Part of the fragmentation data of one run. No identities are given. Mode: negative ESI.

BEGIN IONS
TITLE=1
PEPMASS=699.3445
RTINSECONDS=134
78.961 7
122.975 26
124.973 7
137.984 13
152.996 7
161.046 7
175.064 7
192.998 7
206.007 7
208.031 7
215.025 100
227.198 13
255.244 13
277.224 7
483.266 57
617.270 13
617.424 13
671.237 13
END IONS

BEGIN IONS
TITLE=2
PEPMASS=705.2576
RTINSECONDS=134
61.990 11
79.956 28
122.980 100
137.988 11
155.036 6
192.001 6
220.028 28
221.036 11
227.198 11
325.192 11
351.196 11
483.278 11
484.274 17
581.256 11
645.372 11
661.291 11
687.187 11
699.286 11
END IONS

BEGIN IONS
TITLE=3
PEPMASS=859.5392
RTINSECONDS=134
59.016 6
111.021 6
122.974 17
124.011 6
137.986 6
140.993 6
153.039 6
154.998 6
180.994 6
195.945 6
197.030 6
375.105 11
483.269 100
705.256 11
705.510 11
730.471 11
785.541 23
809.563 11
END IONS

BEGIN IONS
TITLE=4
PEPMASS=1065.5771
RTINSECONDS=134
283.966 12
325.169 12
483.275 94
484.295 12
580.270 12
581.242 100
719.724 10
740.521 10
784.482 10
785.522 12
791.449 10
799.534 10
806.212 10
809.571 10
828.469 12
859.541 23
980.449 12
1005.473 23
END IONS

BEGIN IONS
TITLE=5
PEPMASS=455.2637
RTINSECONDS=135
59.012 9
61.991 9
85.028 5
96.966 5
99.032 5
111.087 5
122.972 19
127.076 19
140.980 5
152.996 9
154.048 5
155.071 29
157.090 5
167.109 14
179.143 9
209.034 9
227.200 100
353.232 30
END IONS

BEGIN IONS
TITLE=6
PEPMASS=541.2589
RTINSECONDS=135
94.977 5
113.060 5
122.977 72
123.978 5
137.989 5
138.980 5
139.974 5
140.978 5
152.992 11
166.006 5
171.006 5
205.030 5
210.956 5
227.014 5
227.213 11
255.233 69
483.263 100
541.264 16
END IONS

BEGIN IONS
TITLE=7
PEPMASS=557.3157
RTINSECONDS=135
59.010 4
116.922 2
122.978 4
137.989 4
152.998 4
171.008 2
197.032 2
203.013 2
205.024 4
227.035 6
231.200 2
245.040 4
255.237 8
265.127 2
285.251 2
329.247 100
483.266 14
499.247 4
END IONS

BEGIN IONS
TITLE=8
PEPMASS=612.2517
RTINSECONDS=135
79.956 7
122.975 100
137.986 14
152.996 7
242.051 14
258.040 14
294.059 7
350.138 7
451.244 7
473.171 7
483.281 7
484.274 14
507.255 7
508.167 7
552.077 7
565.204 7
594.233 7
595.261 14
END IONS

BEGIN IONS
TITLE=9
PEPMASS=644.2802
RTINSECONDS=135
79.966 4
80.923 3
122.977 7
137.983 100
139.987 4
152.998 7
170.991 4
191.015 4
205.014 4
255.235 11
313.970 7
387.998 4
483.269 62
581.208 4
583.168 4
600.312 4
612.242 4
642.241 4
END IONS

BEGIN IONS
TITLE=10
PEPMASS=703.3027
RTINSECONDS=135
61.988 25
94.982 50
122.975 75
137.991 75
197.030 100
255.233 50
298.957 25
351.209 25
447.291 50
483.278 100
484.292 25
490.226 25
503.237 50
522.101 25
534.245 25
547.238 25
644.248 100
659.265 100
END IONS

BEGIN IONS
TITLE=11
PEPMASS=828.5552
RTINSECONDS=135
87.012 7
96.962 7
122.974 100
137.986 13
303.222 7
344.054 7
483.269 13
490.226 7
503.240 7
534.186 7
577.201 7
659.283 7
703.290 13
703.521 13
754.514 48
766.559 13
778.562 13
828.550 44
END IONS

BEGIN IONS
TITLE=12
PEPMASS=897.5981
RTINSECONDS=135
119.980 25
122.977 50
137.989 100
139.981 25
140.983 25
205.026 25
206.011 25
220.026 25
483.263 25
750.447 25
754.521 50
776.508 25
778.503 25
780.516 25
823.526 50
825.947 25
828.332 25
828.530 50
END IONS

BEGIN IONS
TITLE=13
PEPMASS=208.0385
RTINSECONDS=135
59.016 5
61.986 2
79.958 100
80.966 57
81.957 5
82.964 2
94.984 10
98.033 2
106.986 2
108.977 2
110.022 2
122.975 17
124.014 7
126.005 5
136.006 33
150.023 46
164.076 5
208.035 7
END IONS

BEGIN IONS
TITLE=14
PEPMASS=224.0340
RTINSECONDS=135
41.999 6
59.012 4
61.988 4
79.958 78
80.967 84
98.028 4
106.980 6
108.999 4
118.042 15
121.995 4
122.972 4
124.004 44
133.994 4
136.006 100
137.011 4
162.025 6
194.008 8
206.015 8
END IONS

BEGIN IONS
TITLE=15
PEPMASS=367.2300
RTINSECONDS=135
59.015 100
61.988 33
79.954 33
81.029 33
83.048 67
87.046 33
94.979 33
97.042 33
111.046 33
122.974 100
123.972 33
127.076 67
134.049 33
136.053 33
137.988 100
149.096 67
221.114 67
283.263 67
END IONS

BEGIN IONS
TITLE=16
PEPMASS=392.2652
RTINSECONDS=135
43.019 33
58.991 33
61.986 67
80.969 33
122.977 67
124.003 67
150.023 33
159.045 33
161.041 33
180.082 33
183.088 33
188.995 67
193.058 33
204.065 33
206.013 33
214.144 33
222.005 33
354.234 100
END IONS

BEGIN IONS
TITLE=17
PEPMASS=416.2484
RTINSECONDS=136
45.991 3
59.014 6
61.988 100
79.955 6
94.981 6
122.977 9
123.970 3
130.056 3
137.981 3
153.988 3
155.073 3
170.047 3
172.100 3
201.093 3
202.079 3
204.041 3
205.036 3
392.245 12
END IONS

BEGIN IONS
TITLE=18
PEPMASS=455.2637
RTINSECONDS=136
61.988 7
78.959 3
79.953 3
80.919 7
81.949 3
89.024 3
96.962 3
116.922 3
122.978 7
133.991 7
137.988 3
152.996 22
154.051 7
155.070 3
170.999 3
227.031 7
227.200 100
428.089 7
END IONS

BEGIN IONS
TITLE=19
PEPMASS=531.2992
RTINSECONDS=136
59.015 2
78.917 12
122.975 3
152.996 8
205.197 2
227.035 8
227.203 4
245.047 3
259.252 4
303.232 100
335.297 6
353.243 7
392.248 3
439.232 3
455.239 2
END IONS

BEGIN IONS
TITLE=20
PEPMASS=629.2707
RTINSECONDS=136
78.961 5
80.919 10
94.981 14
122.977 69
137.989 10
152.996 14
190.032 5
227.023 5
245.041 5
255.228 14
259.245 10
303.227 49
353.230 10
392.242 10
455.227 10
483.270 100
531.274 44
547.261 10
END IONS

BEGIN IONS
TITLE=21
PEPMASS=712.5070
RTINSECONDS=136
122.974 16
137.989 4
205.038 8
206.007 4
227.205 16
255.244 4
277.208 8
320.106 4
381.183 4
483.263 16
507.426 4
534.206 4
629.241 8
638.383 4
653.347 4
662.481 100
694.331 8
710.251 4
END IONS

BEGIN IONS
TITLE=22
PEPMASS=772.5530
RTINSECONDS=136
79.962 20
80.961 20
94.973 20
122.977 20
191.029 20
227.192 40
255.240 20
288.087 20
293.171 20
298.962 20
320.076 20
325.202 80
391.210 20
483.270 40
484.277 20
662.485 100
698.492 60
712.466 40
END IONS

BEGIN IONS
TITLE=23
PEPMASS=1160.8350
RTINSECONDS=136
255.226 8
261.176 8
268.018 8
288.085 8
307.264 8
320.999 8
325.182 9
353.227 8
381.051 8
446.285 8
461.219 8
483.273 100
483.745 8
484.280 9
491.977 8
698.451 9
712.429 9
772.532 56
END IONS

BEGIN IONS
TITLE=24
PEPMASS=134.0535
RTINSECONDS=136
42.004 25
65.015 25
68.029 21
79.956 25
80.969 75
92.029 100
100.926 21
107.037 100
116.012 21
134.051 100
END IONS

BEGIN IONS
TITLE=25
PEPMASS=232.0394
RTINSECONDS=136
42.001 11
59.018 11
61.989 36
73.028 5
79.959 33
80.964 22
87.042 5
91.056 5
96.012 5
96.962 40
112.048 5
113.000 5
122.037 16
123.045 5
124.042 22
152.073 100
169.077 5
215.031 5
END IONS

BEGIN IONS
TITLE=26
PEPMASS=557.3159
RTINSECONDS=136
61.988 5
78.958 6
79.959 5
96.958 5
124.969 6
135.013 6
137.989 6
152.998 6
180.940 6
245.043 6
255.231 12
277.152 6
329.244 100
329.938 6
354.232 6
483.285 6
519.248 6
521.178 6
END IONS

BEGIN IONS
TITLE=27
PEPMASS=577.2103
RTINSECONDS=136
59.016 9
79.960 6
94.982 6
96.962 6
119.972 3
122.975 100
123.982 15
124.975 60
137.986 3
152.996 6
187.072 3
205.028 3
233.024 3
329.247 12
478.124 6
503.114 15
520.139 15
557.304 9
END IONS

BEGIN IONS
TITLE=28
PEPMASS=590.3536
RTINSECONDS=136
61.991 2
79.956 2
80.965 3
122.977 3
136.894 2
137.986 100
267.027 2
444.194 2
486.203 4
487.198 2
499.248 2
514.188 11
527.239 2
528.237 2
546.203 4
560.271 3
577.164 8
END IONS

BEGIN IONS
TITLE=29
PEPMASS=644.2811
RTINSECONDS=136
79.959 4
122.985 4
137.985 100
191.031 4
192.021 4
227.040 4
255.233 13
353.230 4
354.213 4
444.188 4
483.273 83
486.206 4
514.194 18
524.172 4
540.190 4
546.210 4
563.225 4
570.314 4
END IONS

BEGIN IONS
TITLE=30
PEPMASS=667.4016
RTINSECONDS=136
79.953 6
96.954 6
122.972 31
137.998 6
197.023 6
208.021 6
215.019 100
255.228 12
351.199 6
372.985 6
483.282 24
484.274 6
496.354 6
579.236 6
625.247 6
644.255 24
644.459 6
649.269 6
END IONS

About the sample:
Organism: Haliotis discus hannai
Acquired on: ABI Sciex 5600 TripleTOF
Treatment: 31 °C acute heat for 3 hours
Acclimation: 30 °C for 62 days
Material: hepatopancreas
Method: negative ion mode, HILIC
Sample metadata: chromatography: HILIC; Acquity UPLC BEH Amide (100 x 2.1mm, 1.7µm); heat exposure: group H exposure to 31°C for 3hours
Project: Metabolomics Adaptation of Juvenile Pacific Abalone Haliotis discus hannai to Heat Stress
Accession: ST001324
